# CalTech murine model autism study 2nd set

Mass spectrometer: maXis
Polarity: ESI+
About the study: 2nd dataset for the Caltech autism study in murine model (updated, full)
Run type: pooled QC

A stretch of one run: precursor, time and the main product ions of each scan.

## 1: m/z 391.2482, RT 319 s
391.2471(100%) / 343.6708(8%) /
104.0718(8%) / 287.2422(7%) /
203.1815(7%) / 175.1124(6%) /
389.3236(6%) / 152.0342(6%) /
245.2387(6%) / 119.0890(5%) /
151.1563(5%) / 185.1392(5%) /
147.1193(5%) / 189.1715(5%)

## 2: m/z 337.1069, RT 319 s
337.1073(100%) / 335.1924(21%) /
255.0176(16%) / 306.2158(10%) /
204.0019(10%) / 233.2303(10%) /
286.8667(7%) / 145.0991(6%) /
334.9326(6%) / 296.9234(5%) /
321.2109(5%) / 335.2257(5%) /
220.8629(5%) / 280.1020(5%)

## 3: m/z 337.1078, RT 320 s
337.1068(100%) / 82.9109(17%) /
335.2272(16%) / 81.0711(13%) /
320.2784(13%) / 185.0739(12%) /
230.2396(12%) / 325.1154(12%) /
277.1461(12%) / 313.0288(12%) /
234.0781(11%) / 219.9950(11%) /
319.2841(11%) / 193.0957(11%)

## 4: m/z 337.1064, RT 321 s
337.1066(100%) / 319.3061(19%) /
331.2291(14%) / 109.0262(11%) /
162.0240(11%) / 268.1334(11%) /
272.9719(11%) / 276.9504(11%) /
95.0854(10%) / 139.0378(10%) /
186.9563(10%) / 335.0608(10%) /
249.0057(10%) / 275.9262(9%)

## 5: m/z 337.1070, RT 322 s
337.1070(100%) / 152.0592(16%) /
222.9772(15%) / 131.0018(13%) /
264.0007(11%) / 277.2108(11%) /
250.2456(11%) / 139.0445(11%) /
254.1700(11%) / 214.0163(10%) /
318.9583(10%) / 137.1344(9%) /
200.9883(9%) / 243.0002(8%)

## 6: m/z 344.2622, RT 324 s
344.2616(100%) / 283.2687(35%) /
342.3371(33%) / 240.2724(25%) /
126.1380(18%) / 322.1965(17%) /
176.9423(16%) / 300.9204(16%) /
109.0842(15%) / 302.9891(15%) /
165.1700(15%) / 258.0072(14%) /
118.0384(13%) / 327.2430(12%)

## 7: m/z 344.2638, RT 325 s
344.2656(100%) / 95.0866(21%) /
338.9998(17%) / 240.9744(15%) /
283.2635(15%) / 83.0879(13%) /
220.0889(13%) / 333.1109(12%) /
342.3047(12%) / 121.1061(12%) /
327.2444(12%) / 267.0078(11%) /
267.1244(11%) / 285.1122(11%)

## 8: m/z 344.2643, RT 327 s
344.2627(100%) / 284.2683(32%) /
299.2555(26%) / 240.2695(25%) /
283.2698(22%) / 119.0857(20%) /
263.0994(17%) / 241.2729(17%) /
298.1833(16%) / 190.9688(15%) /
135.0493(14%) / 203.0111(14%) /
104.9956(14%) / 163.0674(14%)

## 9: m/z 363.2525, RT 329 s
363.2531(100%) / 282.1235(20%) /
361.2827(15%) / 228.9987(14%) /
237.0373(13%) / 311.0830(12%) /
307.1974(11%) / 305.0009(10%) /
233.9445(9%) / 269.2312(9%) /
293.9431(9%) / 357.1674(9%) /
195.1232(8%) / 361.1488(8%)

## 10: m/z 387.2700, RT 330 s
387.2704(100%) / 284.2378(22%) /
131.0742(20%) / 368.2627(16%) /
245.9981(15%) / 321.0298(15%) /
83.0545(14%) / 368.3918(13%) /
87.0233(12%) / 228.0081(12%) /
333.0612(12%) / 201.1678(11%) /
229.9149(11%) / 269.9614(11%)

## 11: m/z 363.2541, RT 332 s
363.2531(100%) / 163.0834(15%) /
330.1779(14%) / 176.9973(13%) /
339.9312(12%) / 215.1417(12%) /
337.9875(10%) / 329.0048(10%) /
356.2850(9%) / 185.0719(9%) /
262.2544(9%) / 205.9179(8%) /
99.1165(8%) / 189.1237(8%)

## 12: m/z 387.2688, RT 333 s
387.2691(100%) / 284.2639(20%) /
359.1950(18%) / 313.2101(17%) /
285.2480(17%) / 368.2718(17%) /
253.0713(16%) / 355.9678(15%) /
129.0572(15%) / 177.1158(14%) /
322.9922(14%) / 245.1701(13%) /
356.7350(13%) / 276.0235(12%)

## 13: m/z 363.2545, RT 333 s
363.2542(100%) / 361.1773(14%) /
169.0174(7%) / 240.1041(5%) /
320.0187(5%) / 313.2192(4%) /
236.9562(4%) / 284.9870(4%) /
315.2039(4%) / 343.2136(4%) /
157.0188(4%) / 290.1884(4%) /
361.0343(4%) / 124.9942(3%)

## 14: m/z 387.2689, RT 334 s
387.2675(100%) / 284.2464(32%) /
370.2386(22%) / 370.2936(18%) /
130.0465(17%) / 342.2932(17%) /
385.2715(15%) / 366.6947(13%) /
319.0531(13%) / 305.9884(12%) /
377.1929(12%) / 264.9677(12%) /
342.1886(11%) / 367.0601(11%)

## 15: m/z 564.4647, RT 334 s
564.4635(100%) / 270.2788(9%) /
562.4341(7%) / 521.1943(7%) /
173.0987(7%) / 504.2286(6%) /
135.0741(6%) / 237.1494(6%) /
271.1324(5%) / 369.9622(5%) /
382.2538(5%) / 428.0292(5%) /
136.0621(5%) / 311.2090(5%)

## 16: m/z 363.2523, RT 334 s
363.2500(100%) / 164.9994(14%) /
329.0530(11%) / 359.2586(11%) /
177.0213(11%) / 329.1576(11%) /
262.2551(11%) / 350.7975(10%) /
321.0927(9%) / 326.9446(9%) /
90.9767(9%) / 277.0738(9%) /
321.2378(9%) / 204.0876(8%)

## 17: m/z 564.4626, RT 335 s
564.4637(100%) / 133.0655(16%) /
270.2831(16%) / 562.3019(15%) /
561.2974(10%) / 135.0097(8%) /
322.2091(8%) / 120.0347(8%) /
163.0175(8%) / 295.1938(8%) /
375.8838(8%) / 524.3514(7%) /
562.3484(7%) / 80.9474(7%)

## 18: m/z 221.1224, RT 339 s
221.1223(100%) / 117.0703(16%) /
131.0028(12%) / 157.0454(12%) /
105.0769(11%) / 129.0746(11%) /
167.0302(11%) / 179.0972(11%) /
79.0546(10%) / 95.0870(9%) /
157.0193(9%) / 147.0858(7%) /
149.0132(7%) / 159.1200(7%)

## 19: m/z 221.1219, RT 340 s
221.1202(100%) / 149.0137(41%) /
167.0227(38%) / 184.1044(28%) /
120.0904(17%) / 212.0065(16%) /
189.0472(15%) / 79.0529(13%) /
130.0789(13%) / 91.0558(12%) /
161.1346(12%) / 141.0701(12%) /
134.9952(11%) / 157.1068(11%)

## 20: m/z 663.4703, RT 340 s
663.4685(100%) / 184.0756(9%) /
660.5226(5%) / 659.5114(5%) /
266.2932(3%) / 643.0457(3%) /
138.0549(3%) / 479.2637(3%) /
589.3005(3%) / 123.0117(3%) /
408.7771(3%) / 661.3776(3%) /
564.2410(3%) / 176.0338(3%)

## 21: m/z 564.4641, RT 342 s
564.4631(100%) / 270.2814(27%) /
321.2069(9%) / 179.1160(4%) /
382.2645(4%) / 505.2355(4%) /
544.4180(3%) / 546.4513(3%) /
357.2576(3%) / 452.7528(3%) /
175.1100(3%) / 209.0799(3%) /
206.1252(3%) / 145.0098(2%)

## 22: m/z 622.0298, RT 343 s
619.4390(100%) / 622.0275(82%) /
620.4377(25%) / 184.0766(7%) /
540.0121(6%) / 475.9922(6%) /
227.9700(5%) / 619.3693(4%) /
477.9988(4%) / 351.9551(4%) /
602.0200(4%) / 413.9771(4%) /
382.0596(4%) / 619.2288(4%)

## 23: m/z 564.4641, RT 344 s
564.4653(100%) / 270.2808(13%) /
321.2053(9%) / 271.2830(6%) /
133.0704(4%) / 265.1461(4%) /
322.2036(4%) / 184.0707(4%) /
223.1332(3%) / 85.1000(3%) /
165.0623(3%) / 512.5560(3%) /
266.2657(3%) / 348.1281(3%)

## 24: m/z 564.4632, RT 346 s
564.4631(100%) / 270.2823(24%) /
321.2082(8%) / 175.1126(4%) /
361.1966(4%) / 271.2780(3%) /
221.1162(3%) / 420.0485(3%) /
353.1221(3%) / 294.0475(3%) /
398.7336(3%) / 545.9279(3%) /
561.3203(3%) / 105.9389(3%)

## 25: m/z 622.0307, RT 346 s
622.0315(100%) / 619.4405(36%) /
540.0052(17%) / 620.4509(8%) /
245.9352(7%) / 478.3287(5%) /
204.9779(4%) / 459.1655(4%) /
343.1970(4%) / 254.9247(4%) /
619.1523(4%) / 366.1492(4%) /
393.9732(3%) / 549.3992(3%)

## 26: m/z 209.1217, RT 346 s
209.1219(100%) / 167.0236(39%) /
149.0103(18%) / 81.0710(16%) /
143.9977(14%) / 131.0014(12%) /
97.0656(11%) / 172.1032(11%) /
147.1022(10%) / 203.1762(10%) /
95.0865(8%) / 145.1019(8%) /
162.0079(8%) / 98.9774(8%)

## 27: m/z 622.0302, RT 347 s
622.0285(100%) / 619.4404(15%) /
620.4374(9%) / 289.9437(8%) /
619.3829(8%) / 540.0022(7%) /
619.3297(7%) / 331.9689(7%) /
540.0247(6%) / 367.2067(6%) /
210.9222(6%) / 477.9794(6%) /
247.9347(5%) / 329.1115(5%)

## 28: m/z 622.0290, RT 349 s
622.0284(100%) / 540.0030(13%) /
413.9832(9%) / 287.9543(8%) /
620.4373(8%) / 125.9934(7%) /
135.0064(7%) / 245.9384(6%) /
475.9974(6%) / 264.2689(5%) /
356.0984(5%) / 619.4355(5%) /
352.9465(5%) / 477.9886(5%)

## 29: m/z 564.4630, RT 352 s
564.4631(100%) / 270.2807(23%) /
321.2035(4%) / 271.2834(3%) /
322.2133(3%) / 134.0694(2%) /
136.0611(2%) / 438.1994(2%) /
547.2858(2%) / 133.0641(2%) /
236.1758(1%) / 392.7950(1%) /
520.1556(1%) / 477.1460(1%)

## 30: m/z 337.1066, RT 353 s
337.1057(100%) / 201.0694(12%) /
252.0033(11%) / 187.0343(10%) /
290.9648(10%) / 335.2037(10%) /
335.2585(10%) / 334.9133(9%) /
205.0365(9%) / 239.1362(9%) /
243.0049(9%) / 275.0871(9%) /
320.2751(9%) / 255.0317(7%)

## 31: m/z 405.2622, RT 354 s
405.2655(100%) / 331.2191(10%) /
201.0969(8%) / 231.0052(8%) /
375.2700(8%) / 375.2211(7%) /
403.2911(6%) / 191.1892(6%) /
354.4277(6%) / 365.9100(6%) /
393.7918(6%) / 296.9840(6%) /
345.2109(6%) / 344.1871(5%)

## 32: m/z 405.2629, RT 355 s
405.2606(100%) / 331.2134(17%) /
246.9941(13%) / 165.0149(10%) /
303.2240(8%) / 389.0077(8%) /
289.0376(8%) / 386.7292(7%) /
176.0237(7%) / 359.1936(6%) /
149.0151(6%) / 328.9367(6%) /
341.1624(6%) / 117.9982(6%)

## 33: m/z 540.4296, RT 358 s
540.4268(100%) / 270.2802(68%) /
169.0882(23%) / 271.2868(20%) /
424.7738(6%) / 289.2948(5%) /
297.1721(5%) / 197.0756(5%) /
396.3618(4%) / 140.0784(4%) /
198.0832(4%) / 218.1137(4%) /
372.8242(4%) / 477.2259(4%)

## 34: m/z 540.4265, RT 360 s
540.4277(100%) / 270.2812(48%) /
169.0882(22%) / 297.1713(10%) /
271.2834(8%) / 288.2968(6%) /
197.0853(5%) / 471.0952(4%) /
459.1402(4%) / 298.1732(4%) /
491.8147(4%) / 270.1941(4%) /
173.0210(4%) / 198.9954(3%)

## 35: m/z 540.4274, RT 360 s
540.4296(100%) / 270.2814(66%) /
169.0887(23%) / 197.0857(8%) /
519.0120(5%) / 442.5067(5%) /
155.1108(4%) / 521.3874(4%) /
498.4420(4%) / 271.2847(3%) /
241.1064(3%) / 327.9337(3%) /
523.2303(3%) / 154.0291(3%)

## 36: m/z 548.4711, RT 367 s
548.4644(100%) / 219.1796(61%) /
270.2810(47%) / 526.4992(21%) /
131.0080(17%) / 271.2814(16%) /
302.1841(9%) / 117.0973(9%) /
376.9203(8%) / 483.0114(8%) /
388.9780(8%) / 475.2527(8%) /
185.0468(7%) / 336.0242(7%)

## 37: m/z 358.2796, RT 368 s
358.2815(100%) / 163.1512(9%) /
181.0484(9%) / 269.2254(8%) /
272.2053(8%) / 276.9940(8%) /
308.9911(8%) / 116.0533(8%) /
120.0515(8%) / 200.9865(7%) /
312.2578(7%) / 239.9843(7%) /
231.9544(7%) / 135.1163(7%)

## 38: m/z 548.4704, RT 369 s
548.4691(100%) / 219.1767(45%) /
270.2827(30%) / 184.0744(11%) /
271.2898(9%) / 220.1787(8%) /
203.1438(7%) / 104.1067(6%) /
546.4465(5%) / 507.0557(4%) /
493.2589(4%) / 510.2924(4%) /
289.2851(4%) / 388.2180(3%)

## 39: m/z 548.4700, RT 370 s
548.4703(100%) / 219.1765(33%) /
270.2803(30%) / 271.2847(16%) /
220.1818(10%) / 184.0727(10%) /
104.1074(9%) / 546.4639(5%) /
288.2814(4%) / 259.1755(4%) /
176.9331(3%) / 277.1923(3%) /
201.0794(3%) / 288.9860(3%)

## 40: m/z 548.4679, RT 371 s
548.4646(100%) / 270.2815(63%) /
219.1759(29%) / 271.2833(8%) /
220.1794(8%) / 288.2992(5%) /
184.0766(4%) / 104.1082(4%) /
125.0023(3%) / 203.1450(3%) /
328.9633(2%) / 272.2850(2%) /
546.4485(2%) / 517.0800(2%)

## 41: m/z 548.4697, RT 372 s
548.4677(100%) / 219.1767(27%) /
270.2803(22%) / 271.2878(7%) /
220.1767(6%) / 184.0774(6%) /
203.1476(2%) / 288.2972(2%) /
546.4504(2%) / 537.9916(2%) /
540.5104(2%) / 335.8491(2%) /
104.1091(2%) / 270.2071(1%)

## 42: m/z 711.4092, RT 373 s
711.4065(100%) / 292.0944(7%) /
274.0950(6%) / 204.0907(5%) /
655.3291(5%) / 219.1733(4%) /
186.0760(4%) / 527.5401(3%) /
502.2298(3%) / 296.1542(3%) /
411.2002(3%) / 275.1016(3%) /
709.3977(3%) / 367.1760(3%)

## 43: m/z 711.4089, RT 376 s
711.4095(100%) / 292.1045(19%) /
204.0941(14%) / 478.3176(11%) /
641.2658(9%) / 275.1013(8%) /
467.3050(8%) / 274.0718(8%) /
559.1260(8%) / 708.6391(8%) /
275.0730(8%) / 549.1931(8%) /
605.1073(8%) / 627.5474(8%)

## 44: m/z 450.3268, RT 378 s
450.3282(100%) / 138.0242(45%) /
448.3553(12%) / 198.0490(10%) /
403.2226(9%) / 81.0678(7%) /
360.9883(7%) / 403.7402(7%) /
320.1031(7%) / 388.9627(7%) /
331.3264(7%) / 239.0607(6%) /
412.7131(6%) / 330.9741(6%)

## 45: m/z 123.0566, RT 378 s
123.0565(100%) / 97.5214(3%) /
90.5209(3%) / 80.0511(2%) /
88.0257(2%)

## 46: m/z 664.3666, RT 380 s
664.3627(100%) / 535.3166(26%) /
131.0491(18%) / 243.0471(17%) /
589.3297(17%) / 177.0336(16%) /
472.7601(14%) / 85.1016(12%) /
162.0053(11%) / 337.2385(10%) /
617.5101(10%) / 97.1000(10%) /
158.0697(9%) / 553.8052(9%)

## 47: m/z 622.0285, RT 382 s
622.0312(100%) / 540.0109(11%) /
333.9498(5%) / 329.9553(5%) /
477.9948(4%) / 558.0098(4%) /
395.9714(4%) / 519.1470(4%) /
393.9710(4%) / 269.9321(4%) /
363.0320(4%) / 245.9363(3%) /
396.3683(3%) / 88.0480(3%)

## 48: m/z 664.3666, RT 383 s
664.3600(100%) / 535.3315(25%) /
184.0733(17%) / 177.0323(15%) /
432.2916(10%) / 637.2159(10%) /
349.2550(10%) / 414.2615(9%) /
589.3297(9%) / 592.3288(9%) /
532.2990(9%) / 263.9619(8%) /
393.0009(8%) / 130.0492(8%)

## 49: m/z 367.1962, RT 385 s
367.1975(100%) / 365.1342(14%) /
159.1235(5%) / 365.3098(5%) /
83.0515(4%) / 185.0832(4%) /
232.0701(4%) / 351.1775(4%) /
262.2469(4%) / 120.0827(4%) /
110.9769(4%) / 306.7517(4%) /
311.2974(4%) / 152.0448(3%)

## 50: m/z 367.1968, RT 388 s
367.2009(100%) / 311.2957(9%) /
307.6786(8%) / 365.2774(8%) /
336.6636(7%) / 136.1260(7%) /
209.0484(6%) / 313.1831(6%) /
193.1318(6%) / 310.2811(6%) /
247.9319(6%) / 117.0926(6%) /
298.8777(6%) / 264.1053(6%)

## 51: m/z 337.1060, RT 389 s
337.1080(100%) / 93.0712(13%) /
249.0485(10%) / 254.0778(10%) /
193.2465(8%) / 112.1157(8%) /
307.0641(8%) / 165.1409(7%) /
294.1136(7%) / 303.3122(7%) /
335.2647(7%) / 333.0777(7%) /
163.0054(7%) / 262.9177(5%)

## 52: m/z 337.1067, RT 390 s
337.1063(100%) / 156.0620(15%) /
316.9794(10%) / 251.1613(10%) /
103.0752(10%) / 222.9525(10%) /
266.2577(9%) / 335.2624(9%) /
319.2706(8%) / 97.0285(7%) /
127.0764(7%) / 255.1275(7%) /
279.0839(7%) / 239.0480(6%)

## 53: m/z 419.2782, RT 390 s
419.2804(100%) / 367.1909(14%) /
339.2209(12%) / 357.2323(12%) /
112.9193(7%) / 331.1754(7%) /
417.0348(7%) / 266.9386(7%) /
399.2980(7%) / 202.9153(6%) /
391.9582(6%) / 105.0016(6%) /
242.0345(6%) / 155.0904(6%)

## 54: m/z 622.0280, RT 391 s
622.0291(100%) / 540.0038(14%) /
393.9685(8%) / 477.9847(7%) /
275.0464(6%) / 553.8819(6%) /
244.9339(5%) / 619.3976(5%) /
415.9873(5%) / 349.9560(5%) /
184.9570(4%) / 419.3974(4%) /
456.0013(4%) / 469.8032(4%)

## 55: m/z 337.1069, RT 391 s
337.1072(100%) / 193.1067(15%) /
194.0761(14%) / 125.0366(14%) /
135.0316(12%) / 261.0939(12%) /
263.1035(11%) / 121.1032(10%) /
314.8629(10%) / 157.0112(10%) /
118.9245(9%) / 232.2437(9%) /
268.9445(9%) / 241.0174(8%)

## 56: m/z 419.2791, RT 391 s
343.1983(100%) / 361.2146(82%) /
313.2089(74%) / 357.2399(57%) /
379.7444(50%) / 250.9272(44%) /
151.0010(42%) / 217.0746(40%) /
367.2102(38%) / 120.0819(36%) /
91.0518(35%) / 189.0114(35%) /
87.0462(32%) / 409.2715(32%)

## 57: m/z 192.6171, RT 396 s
181.1098(100%) / 150.0658(28%) /
190.1144(24%) / 167.0352(23%) /
171.0922(19%) / 189.0461(19%) /
81.0706(19%) / 144.0639(13%) /
95.0834(13%) / 164.0747(13%) /
134.0841(12%) / 119.0218(12%) /
128.0491(11%) / 159.0351(11%)

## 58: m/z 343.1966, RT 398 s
343.1939(100%) / 132.0098(19%) /
263.9593(11%) / 229.0825(10%) /
287.2455(9%) / 341.1885(9%) /
131.0207(9%) / 283.2677(9%) /
282.2980(8%) / 207.1280(8%) /
217.0450(7%) / 239.0990(7%) /
247.0697(7%) / 163.0743(6%)

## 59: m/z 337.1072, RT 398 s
337.1058(100%) / 286.8770(24%) /
335.1917(18%) / 175.9073(14%) /
95.0836(11%) / 211.0713(11%) /
306.2496(10%) / 171.0294(8%) /
212.8978(8%) / 311.1576(8%) /
189.0033(8%) / 196.8682(7%) /
185.0103(5%)

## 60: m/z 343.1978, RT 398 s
343.1985(100%) / 251.1030(11%) /
223.0740(10%) / 119.0225(9%) /
93.0719(9%) / 321.2320(9%) /
237.0040(9%) / 283.2674(9%) /
275.9353(8%) / 119.0886(8%) /
341.2136(8%) / 264.2793(8%) /
145.0387(7%) / 225.0855(7%)

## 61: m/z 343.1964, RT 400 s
343.1957(100%) / 163.0696(17%) /
193.0518(12%) / 249.2524(11%) /
187.9267(9%) / 313.1836(9%) /
153.1217(9%) / 171.1147(9%) /
301.0810(9%) / 341.2627(9%) /
233.9522(8%) / 266.8314(8%) /
287.2318(8%) / 163.0271(8%)

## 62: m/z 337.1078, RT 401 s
337.1057(100%) / 130.9991(26%) /
249.9978(15%) / 239.0587(12%) /
293.1636(11%) / 307.1394(11%) /
273.1339(10%) / 316.8910(10%) /
325.0727(10%) / 143.0319(9%) /
146.9962(9%) / 250.0871(9%) /
83.0851(9%) / 225.0476(8%)

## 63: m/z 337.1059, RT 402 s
337.1102(100%) / 295.1094(16%) /
189.0199(16%) / 222.9958(16%) /
125.0212(15%) / 151.9788(14%) /
194.0862(14%) / 179.9959(13%) /
133.0836(11%) / 296.9529(11%) /
225.0970(10%) / 331.8368(10%) /
204.9906(9%) / 317.2044(9%)

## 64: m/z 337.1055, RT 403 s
337.1058(100%) / 335.1989(15%) /
256.1926(11%) / 211.0249(10%) /
319.2637(9%) / 213.2035(8%) /
226.0522(8%) / 230.9966(8%) /
319.2896(8%) / 181.1651(8%) /
169.9833(7%) / 326.1892(7%)

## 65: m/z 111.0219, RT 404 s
97.0102(100%) / 106.0134(78%) /
87.0050(36%) / 100.0137(27%) /
88.0229(27%) / 79.0232(25%) /
79.0008(21%) / 88.0039(21%) /
109.0162(17%) / 91.0266(15%) /
100.0436(15%) / 96.0082(14%) /
107.0135(14%) / 99.0199(9%)

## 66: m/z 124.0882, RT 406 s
124.0878(100%) / 116.9485(11%)

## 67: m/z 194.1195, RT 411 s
194.1223(100%) / 135.0439(25%) /
110.9785(9%) / 165.0101(9%) /
157.0133(8%) / 135.0202(8%) /
172.9840(7%) / 128.9889(6%) /
171.0227(4%)

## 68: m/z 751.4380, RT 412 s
751.4414(100%) / 219.1725(9%) /
264.2780(7%) / 749.3969(6%) /
224.9030(5%) / 545.0792(4%) /
221.7450(4%) / 695.6467(4%) /
128.0655(4%) / 288.0785(4%) /
146.0772(4%) / 238.0876(4%) /
384.2020(3%) / 252.2896(3%)

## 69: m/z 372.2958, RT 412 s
372.2942(100%) / 326.2824(14%) /
342.1495(11%) / 312.2920(10%) /
323.1464(10%) / 228.8983(9%) /
361.6906(9%) / 229.1595(8%) /
176.9632(7%) / 239.1897(7%) /
115.0389(6%) / 370.3703(6%) /
95.0884(6%) / 195.1341(6%)

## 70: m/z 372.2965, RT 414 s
372.2974(100%) / 268.3012(32%) /
326.2991(15%) / 81.0734(13%) /
308.1025(12%) / 174.9186(9%) /
80.9420(8%) / 264.2648(8%) /
318.9112(8%) / 340.6961(7%) /
201.9810(7%) / 219.1093(7%) /
89.0344(6%) / 207.1730(6%)

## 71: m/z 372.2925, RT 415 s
372.2963(100%) / 268.3038(56%) /
370.3417(31%) / 311.2960(23%) /
326.2900(18%) / 347.6858(14%) /
362.4394(12%) / 234.1559(11%) /
315.0125(11%) / 125.0038(10%) /
95.0830(10%) / 81.0314(9%) /
88.0212(9%) / 268.2278(9%)

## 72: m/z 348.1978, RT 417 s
348.1965(100%) / 219.1772(67%) /
335.1581(51%) / 336.1635(17%) /
220.1797(16%) / 317.1426(12%) /
203.1448(7%) / 344.0122(7%) /
337.1775(6%) / 338.1015(6%) /
291.1633(6%) / 343.1653(6%) /
162.1362(6%) / 163.0295(6%)

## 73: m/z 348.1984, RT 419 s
348.1993(100%) / 219.1778(87%) /
335.1542(41%) / 203.1450(27%) /
220.1819(9%) / 336.1568(8%) /
245.1277(5%) / 263.1355(5%) /
127.0055(4%) / 188.0864(4%) /
319.1552(4%) / 317.1404(4%) /
204.1451(4%) / 290.1844(3%)

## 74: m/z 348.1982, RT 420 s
348.1987(100%) / 219.1760(44%) /
335.1573(25%) / 336.1569(7%) /
220.1772(7%) / 145.0196(6%) /
317.1477(5%) / 203.1424(5%) /
161.1367(5%) / 299.1698(4%) /
133.1030(4%) / 236.1210(3%) /
264.1342(3%) / 206.9863(2%)

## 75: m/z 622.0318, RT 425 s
622.0292(100%) / 539.9987(10%) /
475.9931(8%) / 290.9314(7%) /
309.9540(7%) / 414.9603(6%) /
465.7909(6%) / 478.0102(5%) /
243.9466(5%) / 332.2377(5%) /
346.9404(5%) / 263.9521(5%) /
559.7413(4%) / 228.9241(4%)

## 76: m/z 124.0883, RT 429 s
124.0868(100%) / 80.0493(19%)

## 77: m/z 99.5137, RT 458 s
88.0239(100%) / 97.0268(64%) /
97.0095(30%)

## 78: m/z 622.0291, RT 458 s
622.0292(100%) / 540.0025(13%) /
558.0307(8%) / 175.1360(7%) /
413.9762(6%) / 247.9375(6%) /
541.0044(5%) / 522.9486(5%) /
268.9259(4%) / 619.3649(4%) /
184.9695(4%) / 297.8372(4%) /
456.2455(4%) / 196.9480(4%)

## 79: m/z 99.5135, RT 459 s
88.0049(100%) / 97.0095(95%) /
97.0282(42%) / 98.0087(40%) /
97.9482(24%)

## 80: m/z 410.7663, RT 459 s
410.7672(100%) / 343.1982(73%) /
361.2101(31%) / 86.0978(18%) /
359.1707(17%) / 391.2739(17%) /
216.9478(16%) / 331.2268(16%) /
408.2647(15%) / 125.0036(15%) /
116.9928(14%) / 341.2302(14%) /
390.9144(14%) / 180.9627(14%)

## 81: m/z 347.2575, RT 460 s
347.2609(100%) / 133.1037(16%) /
280.1122(12%) / 294.6874(11%) /
303.2340(11%) / 217.0422(9%) /
300.8516(9%) / 292.1020(8%) /
230.1433(8%) / 287.1207(8%) /
213.9705(8%) / 306.2741(8%) /
294.9966(7%) / 282.2790(7%)

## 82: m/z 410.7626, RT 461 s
343.1998(100%) / 410.7641(49%) /
339.2183(41%) / 361.2033(25%) /
340.2223(25%) / 344.2047(20%) /
184.0776(17%) / 331.2151(16%) /
306.9509(15%) / 357.2211(12%) /
163.0204(11%) / 319.1647(11%) /
118.9191(11%) / 408.7869(11%)

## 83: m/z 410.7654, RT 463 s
343.1956(100%) / 410.7645(92%) /
331.2204(32%) / 163.0270(20%) /
221.2288(18%) / 143.0145(17%) /
197.0582(15%) / 173.0156(15%) /
375.2964(15%) / 189.0104(14%) /
390.8055(14%) / 400.7950(14%) /
344.2161(14%) / 172.9561(13%)

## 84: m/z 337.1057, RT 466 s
337.1041(100%) / 99.0807(16%) /
164.8732(15%) / 293.1887(13%) /
204.0557(12%) / 335.1959(12%) /
270.8824(12%) / 189.9163(10%) /
234.8433(10%) / 332.8369(10%) /
317.0925(9%) / 115.0380(8%) /
203.0246(8%) / 317.2663(8%)

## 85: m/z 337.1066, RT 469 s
337.1093(100%) / 137.1411(11%) /
313.2017(10%) / 249.9839(9%) /
323.7867(9%) / 270.0768(7%) /
279.1046(7%) / 250.1118(7%) /
266.9473(7%) / 326.8650(7%) /
127.8665(6%) / 185.1720(6%) /
308.9068(6%) / 309.9030(6%)

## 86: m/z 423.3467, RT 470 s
423.3438(100%) / 184.0823(13%) /
155.0188(11%) / 257.1140(11%) /
361.2101(11%) / 210.1008(9%) /
339.2281(9%) / 380.2249(8%) /
269.8411(8%) / 421.2498(8%) /
85.1018(8%) / 255.2105(8%) /
399.9647(8%) / 404.2532(8%)

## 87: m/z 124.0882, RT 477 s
124.0869(100%) / 116.9806(27%) /
99.0271(17%) / 84.9607(16%) /
115.9635(16%)

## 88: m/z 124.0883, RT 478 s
124.0864(100%) / 115.9650(10%)

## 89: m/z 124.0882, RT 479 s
124.0857(100%) / 97.0462(38%)

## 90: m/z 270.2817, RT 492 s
270.2802(100%) / 248.1552(14%) /
199.1506(12%)

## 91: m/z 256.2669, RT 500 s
256.2646(100%) / 233.9004(31%) /
148.1090(14%) / 181.1620(14%) /
215.8892(12%) / 155.9758(11%) /
223.8878(11%) / 249.8895(10%) /
213.0819(9%) / 101.0588(8%) /
115.9681(8%) / 249.0939(8%)
